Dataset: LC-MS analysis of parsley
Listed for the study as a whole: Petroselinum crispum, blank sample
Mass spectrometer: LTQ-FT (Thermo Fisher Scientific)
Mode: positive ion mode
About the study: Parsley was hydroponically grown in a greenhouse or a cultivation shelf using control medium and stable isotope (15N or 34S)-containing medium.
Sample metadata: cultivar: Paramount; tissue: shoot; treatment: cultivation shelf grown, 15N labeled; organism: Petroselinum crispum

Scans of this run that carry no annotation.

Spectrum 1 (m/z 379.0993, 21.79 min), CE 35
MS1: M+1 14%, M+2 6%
130.886 5
137.090 8
180.950 18
216.179 7
217.151 7
231.120 12
245.191 13
247.100 39
247.761 5
263.255 34
265.215 10
266.080 8
272.148 20
273.005 23
275.889 89
277.049 100
278.212 7
288.192 8
289.099 40
290.148 11
298.118 11
301.236 5
302.107 22
303.118 15
310.688 7
312.160 69
313.173 21
319.037 31
325.405 6
331.041 7
331.959 14
332.963 21
343.258 28
349.403 11
359.841 12
361.078 56

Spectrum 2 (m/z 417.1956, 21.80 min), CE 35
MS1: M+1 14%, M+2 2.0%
163.055 22
166.929 6
177.127 8
183.180 5
209.170 15
226.108 7
242.270 5
248.210 6
253.177 23
255.174 8
259.024 8
260.961 3
282.872 16
288.934 5
295.942 4
301.278 8
305.680 12
313.119 88
318.026 5
323.363 6
324.954 36
326.089 18
328.878 9
336.102 4
353.423 7
357.434 13
370.322 29
371.023 51
372.092 3
379.086 7
393.785 7
397.118 4
398.410 38
399.230 100
400.063 3
400.816 9

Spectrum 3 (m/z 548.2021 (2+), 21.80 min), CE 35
171.124 47
274.014 29
296.653 9
309.443 22
327.972 43
340.141 49
363.856 33
365.021 20
366.436 20
369.390 35
394.951 11
405.433 30
415.209 34
418.016 48
431.087 11
443.507 46
447.583 29
448.851 43
450.155 48
484.636 45
490.829 17
502.871 15
503.524 30
517.322 31
518.283 67
525.522 100
530.264 46
754.150 13

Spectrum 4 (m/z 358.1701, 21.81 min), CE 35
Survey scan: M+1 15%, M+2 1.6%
115.032 6
150.041 4
162.931 2
178.846 4
208.988 12
226.094 3
240.926 2
258.168 10
258.906 31
294.281 21
294.988 100

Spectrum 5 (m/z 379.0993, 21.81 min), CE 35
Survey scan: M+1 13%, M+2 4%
137.076 9
168.875 10
179.805 6
181.183 7
197.976 5
212.022 10
217.065 18
223.258 6
229.224 11
230.935 18
245.877 11
247.066 24
262.790 11
271.967 42
273.165 9
274.271 21
276.108 100
277.143 51
289.090 45
291.069 8
301.147 6
302.133 8
303.199 20
312.089 19
313.232 13
319.154 22
321.155 18
333.086 13
333.946 7
337.260 11
341.897 10
342.930 9
344.246 6
360.204 38
360.978 89
362.185 5

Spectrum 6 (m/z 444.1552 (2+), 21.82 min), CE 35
236.111 5
317.024 3
340.002 100
340.921 4
398.163 2
425.103 3
471.145 6

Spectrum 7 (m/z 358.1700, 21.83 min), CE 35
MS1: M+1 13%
115.006 5
150.032 2
163.007 2
208.966 9
226.018 3
240.886 2
258.060 2
258.851 31
294.854 100
339.902 9
340.674 50

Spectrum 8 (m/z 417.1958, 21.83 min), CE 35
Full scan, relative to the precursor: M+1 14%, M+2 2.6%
131.029 7
145.114 30
148.995 20
161.805 13
163.960 12
168.881 17
208.925 50
213.234 13
218.136 9
219.144 12
252.958 17
277.185 16
283.100 22
299.270 21
309.995 12
313.247 43
314.162 12
317.933 7
329.209 26
335.157 10
335.834 15
336.813 11
353.216 11
354.081 15
357.270 7
361.349 8
362.211 12
369.215 44
371.254 84
372.141 30
373.316 20
389.458 26
397.143 31
399.246 100
400.044 23
402.221 15

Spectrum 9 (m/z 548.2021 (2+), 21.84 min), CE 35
296.399 28
300.243 12
309.280 99
323.423 17
339.434 10
366.363 26
378.255 23
410.170 10
414.037 60
417.122 11
441.963 13
444.186 31
450.240 37
468.417 7
470.347 50
501.929 75
503.267 12
511.870 16
529.907 100
530.600 6
963.023 23

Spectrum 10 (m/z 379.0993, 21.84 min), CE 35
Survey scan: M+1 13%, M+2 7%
130.848 7
136.880 18
140.845 11
181.002 41
186.901 21
195.220 9
197.842 20
203.040 8
245.206 47
247.007 27
253.307 17
261.159 15
265.092 8
271.999 59
273.058 12
275.229 59
276.243 100
277.059 81
287.022 19
287.992 9
288.998 66
290.050 16
300.060 16
300.950 16
302.105 20
303.201 19
304.144 8
307.088 15
312.026 84
312.997 32
317.353 18
333.316 20
343.237 33
356.106 11
361.339 34
362.177 11

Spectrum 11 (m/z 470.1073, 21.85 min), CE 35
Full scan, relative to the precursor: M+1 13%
276.088 9
322.078 3
335.883 4
360.054 4
378.065 16
424.040 100

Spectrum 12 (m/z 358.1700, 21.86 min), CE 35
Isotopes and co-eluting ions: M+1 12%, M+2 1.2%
114.998 6
150.091 4
162.947 4
178.898 3
208.955 15
225.997 3
258.040 9
258.835 31
276.920 2
294.253 16
294.945 100
340.016 17
340.846 52

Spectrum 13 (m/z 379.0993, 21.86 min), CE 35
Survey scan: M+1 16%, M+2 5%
131.029 12
136.934 5
159.067 4
169.213 7
170.089 4
175.097 5
180.809 12
182.994 5
195.142 4
197.177 4
211.873 5
231.080 9
234.972 5
247.113 26
248.999 8
262.237 8
265.309 7
271.037 8
271.942 46
272.734 5
276.113 100
277.039 31
289.037 18
290.173 10
300.038 12
301.051 5
302.114 10
312.036 33
312.961 11
317.090 6
332.146 21
333.176 24
342.092 4
348.130 6
348.876 5
360.986 33

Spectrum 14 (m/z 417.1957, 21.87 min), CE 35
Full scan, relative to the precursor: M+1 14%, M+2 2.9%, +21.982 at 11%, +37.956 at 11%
127.938 4
144.926 4
149.065 43
163.085 36
187.206 4
193.187 5
225.212 4
228.917 14
254.274 14
255.323 11
267.305 7
268.949 33
295.205 9
306.945 23
312.679 23
313.337 15
315.057 7
326.115 3
329.040 39
336.294 11
338.240 5
353.711 7
355.050 13
357.350 78
371.169 41
372.084 32
373.073 11
379.228 11
380.459 17
385.324 12
387.189 6
388.078 9
394.200 33
396.911 4
398.488 53
399.339 100

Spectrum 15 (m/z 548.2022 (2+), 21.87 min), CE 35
244.171 33
297.030 35
305.117 12
311.120 23
319.100 21
339.887 16
368.855 9
374.327 23
378.426 74
382.479 51
403.997 47
411.480 40
419.213 40
450.623 33
460.004 44
460.822 32
468.100 10
471.458 23
502.483 13
503.462 11
521.084 100
529.648 25

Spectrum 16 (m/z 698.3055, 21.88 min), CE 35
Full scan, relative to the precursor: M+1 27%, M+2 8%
332.167 51
355.389 27
358.441 34
460.317 40
471.945 29
522.411 20
611.328 68
636.313 72
637.207 100
652.020 51
680.096 35

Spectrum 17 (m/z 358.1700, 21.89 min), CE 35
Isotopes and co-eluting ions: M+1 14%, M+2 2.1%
114.949 5
208.943 9
226.090 2
258.980 23
294.836 100
339.832 7
340.809 52

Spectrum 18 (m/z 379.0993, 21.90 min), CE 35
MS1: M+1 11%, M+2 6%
137.087 36
175.041 23
181.149 7
195.887 17
196.991 12
210.096 7
229.056 6
231.033 31
236.185 9
242.223 10
247.064 60
263.259 16
271.921 12
274.948 21
275.981 35
277.182 97
288.028 22
299.963 7
301.196 10
307.253 11
311.746 15
312.380 11
313.085 27
317.271 17
320.871 11
331.179 10
332.206 17
333.006 46
337.296 10
343.114 11
349.172 11
350.343 10
351.248 9
361.009 100
362.116 18
363.178 8

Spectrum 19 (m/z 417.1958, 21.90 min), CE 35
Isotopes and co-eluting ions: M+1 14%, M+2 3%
165.124 18
167.007 5
173.092 3
177.173 16
182.050 4
201.213 5
207.070 13
209.908 22
213.872 24
236.188 21
247.186 5
253.136 19
258.236 20
290.851 4
303.030 5
306.815 5
313.338 29
319.252 13
323.844 14
325.063 21
327.050 6
328.719 21
332.181 8
345.395 5
351.105 5
352.400 27
354.097 6
355.075 23
356.239 35
369.824 5
371.157 39
381.167 29
388.806 6
389.440 6
398.945 100
399.672 14

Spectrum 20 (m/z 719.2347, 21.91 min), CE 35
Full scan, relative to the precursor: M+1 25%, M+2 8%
289.085 16
358.858 53
379.230 100
395.030 59
537.082 41
557.282 19
585.068 100
604.302 40

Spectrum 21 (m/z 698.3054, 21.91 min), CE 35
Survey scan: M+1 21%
472.056 18
501.866 36
566.351 100
600.398 20
652.340 56

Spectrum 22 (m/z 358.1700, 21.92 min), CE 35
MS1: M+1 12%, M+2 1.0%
115.024 8
150.015 3
162.959 3
178.937 3
208.846 12
225.999 4
240.895 2
257.992 9
258.855 31
277.075 3
294.253 18
295.028 100
339.788 8
340.747 63

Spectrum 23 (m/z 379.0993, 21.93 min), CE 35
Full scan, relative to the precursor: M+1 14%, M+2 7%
136.834 21
170.113 10
195.107 9
197.173 7
203.196 13
205.053 30
229.089 22
230.133 7
232.046 7
234.998 27
240.140 9
243.134 17
246.943 71
249.301 10
262.960 17
272.248 12
276.233 67
277.149 30
289.151 40
291.061 16
295.935 6
300.953 44
302.108 33
302.971 8
307.372 14
312.250 19
313.200 70
317.111 41
319.196 16
333.115 100
334.158 14
343.277 22
349.301 16
351.293 11
360.321 41
361.193 72

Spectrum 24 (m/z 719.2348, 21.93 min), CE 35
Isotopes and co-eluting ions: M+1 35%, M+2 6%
379.253 59
549.209 100
568.845 15
621.084 11

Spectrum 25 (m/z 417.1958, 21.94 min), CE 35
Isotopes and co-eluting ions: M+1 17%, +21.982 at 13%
134.931 7
137.131 32
144.968 15
162.937 38
209.007 20
229.097 6
231.098 7
237.212 10
248.239 8
249.945 18
255.162 7
258.279 13
269.163 7
271.804 10
280.911 8
285.187 15
306.881 5
312.160 8
313.091 22
316.943 10
318.938 18
324.897 23
327.069 11
328.174 5
329.016 22
341.172 5
345.176 7
355.191 19
366.062 19
371.274 64
372.992 12
379.163 6
380.841 31
393.709 9
399.135 100
408.076 12

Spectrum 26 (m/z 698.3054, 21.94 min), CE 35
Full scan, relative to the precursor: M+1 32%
228.220 24
313.217 29
488.998 41
631.715 100
651.956 22
652.596 14
679.635 31

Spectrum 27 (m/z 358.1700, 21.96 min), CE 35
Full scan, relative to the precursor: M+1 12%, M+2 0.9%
114.955 5
149.942 2
178.811 4
208.887 11
225.916 3
257.773 5
258.737 27
294.857 100
339.919 15
340.799 56

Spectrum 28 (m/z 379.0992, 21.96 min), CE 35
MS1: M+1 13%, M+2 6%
117.133 22
131.098 31
180.975 22
191.059 11
216.276 43
230.105 17
230.883 59
245.145 21
247.222 61
254.712 43
262.002 24
263.181 25
271.021 34
272.713 96
276.081 28
277.009 35
287.147 44
288.358 76
289.152 55
297.228 19
300.137 14
301.304 100
307.017 69
313.104 95
317.285 20
320.993 31
325.757 11
331.204 12
332.379 32
333.920 13
335.240 64
349.219 10
355.842 36
358.976 42
359.903 43
361.241 98

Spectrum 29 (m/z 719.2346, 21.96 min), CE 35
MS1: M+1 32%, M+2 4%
379.255 69
455.547 33
525.096 98
613.113 50
683.360 100

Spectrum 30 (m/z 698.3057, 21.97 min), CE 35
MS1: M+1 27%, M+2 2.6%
261.786 42
293.185 10
493.915 43
536.120 30
545.293 100
565.268 12
566.455 26
568.419 14
579.300 19
634.057 45
652.268 29

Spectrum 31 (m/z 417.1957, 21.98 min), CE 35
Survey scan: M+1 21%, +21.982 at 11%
128.102 7
134.156 5
135.139 3
137.057 14
148.861 3
163.095 6
177.131 3
179.929 9
209.043 8
217.118 5
233.228 7
243.286 18
251.294 6
269.305 3
271.134 3
279.944 4
283.026 21
313.232 11
317.081 3
323.007 6
325.113 3
328.886 9
331.383 3
345.027 6
351.245 15
354.994 15
356.429 11
363.249 11
369.902 5
371.074 17
379.063 5
381.824 7
387.406 14
389.458 4
398.866 100
405.895 14

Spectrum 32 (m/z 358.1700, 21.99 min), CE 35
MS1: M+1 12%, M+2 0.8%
114.988 9
132.935 2
150.058 3
162.839 2
178.838 3
208.933 11
226.023 3
241.172 2
257.952 7
258.799 33
295.043 100
339.838 12
340.747 60

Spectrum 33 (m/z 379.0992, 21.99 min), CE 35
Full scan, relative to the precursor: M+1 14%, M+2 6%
137.174 9
141.026 5
144.947 6
151.167 5
173.987 6
181.103 18
189.205 11
195.214 16
205.190 6
231.035 21
235.116 11
242.765 6
247.019 70
258.308 11
259.052 6
263.194 16
264.901 10
276.195 35
277.057 19
291.290 6
298.119 15
301.168 16
302.319 11
303.777 16
312.182 6
312.908 18
316.314 13
317.222 33
319.171 15
326.358 7
332.018 35
333.294 20
335.060 6
338.010 11
359.953 16
361.162 100

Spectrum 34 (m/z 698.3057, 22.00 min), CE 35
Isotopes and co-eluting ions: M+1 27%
449.147 59
636.244 66
654.348 100
679.931 50

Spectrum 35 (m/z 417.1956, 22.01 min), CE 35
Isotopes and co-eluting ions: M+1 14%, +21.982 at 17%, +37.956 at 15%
133.072 5
135.119 10
190.123 6
192.957 8
209.941 7
210.956 6
236.128 8
237.124 13
252.192 8
254.040 15
265.955 32
269.319 8
273.102 4
285.272 12
287.025 7
299.072 7
311.350 4
312.056 19
313.338 24
327.363 20
329.212 16
331.192 6
336.134 11
350.254 28
351.178 40
355.023 14
357.327 12
370.923 11
376.359 12
379.272 12
381.180 13
382.164 5
394.726 16
395.348 6
399.173 100
400.047 14

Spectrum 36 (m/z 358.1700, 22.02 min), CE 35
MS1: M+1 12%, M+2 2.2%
114.893 6
150.056 3
178.916 2
208.833 11
226.060 3
241.014 2
258.158 7
258.936 28
294.846 100
339.897 13
340.781 53

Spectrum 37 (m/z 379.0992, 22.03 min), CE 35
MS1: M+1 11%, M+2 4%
129.136 9
136.943 15
169.993 11
180.851 43
209.204 17
215.987 14
229.239 10
229.858 11
230.956 5
242.874 15
247.121 100
259.184 14
263.223 10
266.996 8
271.212 12
272.036 38
276.219 46
277.027 63
283.867 9
289.288 28
289.980 12
291.222 15
301.072 4
302.163 15
312.938 37
315.168 13
317.205 41
319.035 9
320.950 14
331.202 4
333.010 60
356.103 29
360.352 14
361.241 90
362.041 12
369.072 6

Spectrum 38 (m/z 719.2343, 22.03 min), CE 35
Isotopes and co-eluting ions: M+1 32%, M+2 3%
335.064 28
359.041 100
539.302 94
549.568 14
584.569 23
585.322 64
620.730 42
659.117 52
665.250 17
673.242 22
701.381 20

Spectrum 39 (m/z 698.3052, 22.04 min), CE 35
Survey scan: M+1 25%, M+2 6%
221.178 18
349.380 100
489.537 72
490.144 22
519.781 24
526.797 65
529.761 98
593.693 87
625.487 50
674.339 73
679.524 49

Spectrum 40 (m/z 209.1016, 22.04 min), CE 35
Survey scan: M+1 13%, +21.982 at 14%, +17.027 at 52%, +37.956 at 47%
144.914 9
148.966 2
153.114 4
162.887 100
166.984 2
168.013 10
181.131 7
191.077 25
193.044 6
